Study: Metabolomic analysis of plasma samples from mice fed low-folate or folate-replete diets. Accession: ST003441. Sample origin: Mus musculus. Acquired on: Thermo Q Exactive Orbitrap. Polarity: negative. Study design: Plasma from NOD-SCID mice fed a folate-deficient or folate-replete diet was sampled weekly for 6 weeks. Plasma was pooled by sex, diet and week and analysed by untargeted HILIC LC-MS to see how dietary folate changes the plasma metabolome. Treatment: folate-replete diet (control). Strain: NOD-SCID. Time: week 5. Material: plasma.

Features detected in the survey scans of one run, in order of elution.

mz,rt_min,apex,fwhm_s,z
217.020,8.88,4.6e4,12,-
72.009,8.88,4.5e4,12,-
305.105,8.88,4.2e4,8,-
304.114,8.88,3.6e4,6,-
986.579,8.88,3.0e4,14,-
160.062,8.88,3.0e4,12,-
194.940,8.88,2.9e4,14,-
347.076,8.88,2.6e4,8,-
74.994,8.88,2.4e4,23,-
166.041,8.88,2.3e4,17,-
176.045,8.89,2.3e5,21,-
74.025,8.89,1.4e5,13,-
331.114,8.89,9.6e4,8,-
365.151,8.89,6.1e4,16,-
248.066,8.89,3.7e4,13,-
241.145,8.89,3.4e4,186,-
154.012,8.89,2.8e4,12,-
379.070,8.89,2.8e4,15,-
172.143,8.89,2.7e4,29,-
271.103,8.91,2.1e5,9,-
136.052,8.91,6.3e4,15,-
328.028,8.91,6.2e4,13,-
292.073,8.91,5.0e4,9,-
126.056,8.91,4.3e4,12,-
154.113,8.91,3.2e4,10,-
340.072,8.91,3.0e4,9,-
293.085,8.91,2.9e4,6,-
256.096,8.93,2.5e5,13,-
197.023,8.93,2.0e5,10,-
155.060,8.93,1.5e5,14,-
162.077,8.93,1.1e5,19,-
185.056,8.93,8.5e4,17,-
436.082,8.93,5.2e4,10,-
153.093,8.93,3.7e4,28,-
329.097,8.93,3.6e4,10,-
94.993,8.93,2.2e4,13,-
242.080,8.95,2.1e5,14,-
387.166,8.95,2.0e5,8,-
137.036,8.95,1.4e5,22,-
188.021,8.95,9.7e4,12,-
110.073,8.95,9.2e4,22,-
112.052,8.95,7.7e4,16,-
83.014,8.95,6.3e4,10,-
411.166,8.95,5.9e4,8,-
226.049,8.95,5.6e4,9,-
316.117,8.95,5.6e4,10,-
436.163,8.95,5.1e4,9,-
494.202,8.95,3.6e4,8,-
324.059,8.95,3.1e4,6,-
167.055,8.95,2.7e4,13,-
297.244,8.95,2.4e4,27,-
162.071,8.97,2.0e5,16,-
316.126,8.97,9.4e4,8,-
328.118,8.97,9.1e4,14,-
177.041,8.97,8.7e4,14,-
118.080,8.97,6.4e4,15,-
192.989,8.97,5.4e4,14,-
440.153,8.97,4.1e4,12,-
111.009,8.97,3.5e4,10,-
245.115,8.97,3.2e4,9,-
190.018,8.97,2.8e4,9,-
341.151,8.99,2.2e5,12,1
212.066,8.99,2.1e5,13,-
224.066,8.99,1.8e5,13,-
382.105,8.99,8.6e4,9,-
103.999,8.99,8.2e4,103,-
520.158,8.99,6.9e4,14,-
217.808,8.99,5.4e4,13,-
305.096,8.99,4.8e4,10,-
152.996,8.99,3.8e4,10,-
519.160,8.99,3.5e4,7,-
377.003,8.99,3.2e4,6,-
412.104,8.99,2.9e4,9,-
371.067,8.99,2.6e4,23,-
342.135,8.99,2.5e4,7,-
343.138,9.01,1.9e5,16,-
152.044,9.01,1.1e5,13,-
319.107,9.01,6.8e4,13,-
299.025,9.01,5.9e4,9,-
352.094,9.01,4.9e4,15,-
514.059,9.01,4.8e4,10,-
304.028,9.01,3.9e4,12,-
848.603,9.01,3.8e4,10,-
172.010,9.01,3.6e4,9,-
394.093,9.01,3.3e4,15,-
111.045,9.01,2.9e4,27,-
285.135,9.01,2.7e4,12,-
221.083,9.01,2.4e4,21,-
152.072,9.01,2.1e4,6,-
439.150,9.03,2.0e5,12,-
268.104,9.03,9.0e4,8,-
198.050,9.03,6.5e4,9,-
118.041,9.03,5.1e4,34,-
376.083,9.03,4.2e4,13,-
176.826,9.03,3.2e4,7,-
213.187,9.03,2.9e4,21,-
310.115,9.05,2.3e5,9,-
353.091,9.05,1.5e5,14,-
187.062,9.05,8.2e4,77,-
92.048,9.05,8.1e4,14,-
215.019,9.05,5.0e4,15,-
258.048,9.05,4.0e4,24,-
180.067,9.05,4.0e4,52,-
160.992,9.05,3.1e4,16,-
201.077,9.07,6.2e4,86,-
277.145,9.07,4.2e4,47,-
303.234,9.07,3.9e4,14,-
199.062,9.07,3.2e4,95,-
132.871,9.07,2.5e4,8,-
471.080,9.09,6.8e4,20,-
278.982,9.09,6.3e4,19,-
342.998,9.09,4.9e4,17,-
161.010,9.09,4.7e4,29,-
141.056,9.09,3.1e4,126,-
390.145,9.11,8.9e4,31,-
280.980,9.11,6.2e4,23,-
215.115,9.11,5.4e4,29,-
187.042,9.11,4.9e4,19,-
218.950,9.11,4.4e4,8,-
205.072,9.11,3.5e4,28,-
211.084,9.11,3.4e4,10,-
325.185,9.11,3.3e4,19,-
241.218,9.11,3.2e4,8,-
203.093,9.11,2.7e4,28,-
141.067,9.11,2.6e4,6,-
354.094,9.11,2.6e4,10,-
269.249,9.11,2.2e4,9,-
205.053,9.13,1.6e5,20,-
473.240,9.13,1.0e5,22,1
541.071,9.13,9.5e4,17,-
221.013,9.13,9.4e4,17,-
248.058,9.13,7.3e4,12,-
201.039,9.13,5.2e4,14,-
234.042,9.13,4.8e4,10,-
91.778,9.13,4.6e4,14,-
127.021,9.13,4.5e4,14,-
213.078,9.13,4.3e4,55,-
277.033,9.13,4.1e4,12,-
94.984,9.13,3.9e4,6,-
449.055,9.13,3.5e4,14,-
208.098,9.13,3.4e4,20,-
311.169,9.13,3.1e4,13,-
203.002,9.13,2.9e4,13,-
444.087,9.15,2.4e5,13,-
153.017,9.15,1.7e5,15,-
141.017,9.15,1.6e5,14,-
149.046,9.15,1.4e5,17,-
307.085,9.15,1.4e5,9,-
125.025,9.15,1.4e5,19,-
148.991,9.15,1.2e5,23,-
462.098,9.15,1.2e5,22,-
139.985,9.15,1.2e5,13,-
83.014,9.15,1.0e5,15,-
284.031,9.15,9.8e4,20,-
385.117,9.15,9.4e4,20,-
427.073,9.15,7.9e4,9,-
97.030,9.15,6.3e4,26,-
261.060,9.15,6.1e4,15,-
72.993,9.15,6.1e4,21,-
548.060,9.15,4.7e4,15,-
381.103,9.15,4.6e4,14,-
490.978,9.15,4.4e4,12,-
383.066,9.15,4.3e4,10,-
120.997,9.15,4.2e4,27,-
157.032,9.15,3.5e4,13,-
183.028,9.15,3.2e4,9,-
125.018,9.15,2.9e4,13,-
135.945,9.15,2.7e4,27,-
223.799,9.17,2.0e5,57,-
118.981,9.17,2.0e5,19,-
401.077,9.17,1.7e5,14,-
239.023,9.17,1.2e5,19,-
265.020,9.17,1.2e5,15,-
417.189,9.17,1.1e5,24,-
242.052,9.17,1.1e5,23,-
157.051,9.17,8.9e4,147,-
247.064,9.17,7.4e4,9,-
554.160,9.17,6.9e4,8,-
194.940,9.17,4.9e4,15,-
170.083,9.17,4.8e4,76,-
470.083,9.17,4.3e4,27,-
269.088,9.17,4.3e4,15,-
420.975,9.17,4.3e4,17,-
269.104,9.17,4.1e4,5,-
393.103,9.17,3.4e4,7,-
498.952,9.17,3.2e4,7,-
209.024,9.17,3.1e4,8,-
625.149,9.17,3.0e4,7,-
384.120,9.17,2.9e4,8,-
794.232,9.19,1.6e5,16,1
349.163,9.19,1.5e5,16,-
523.061,9.19,1.1e5,14,1
555.157,9.19,1.1e5,13,-
298.990,9.19,1.0e5,24,-
116.929,9.19,9.2e4,95,-
294.180,9.19,7.5e4,95,-
99.009,9.19,6.9e4,13,-
221.155,9.19,5.7e4,22,-
516.963,9.19,5.6e4,12,-
247.131,9.19,5.0e4,10,-
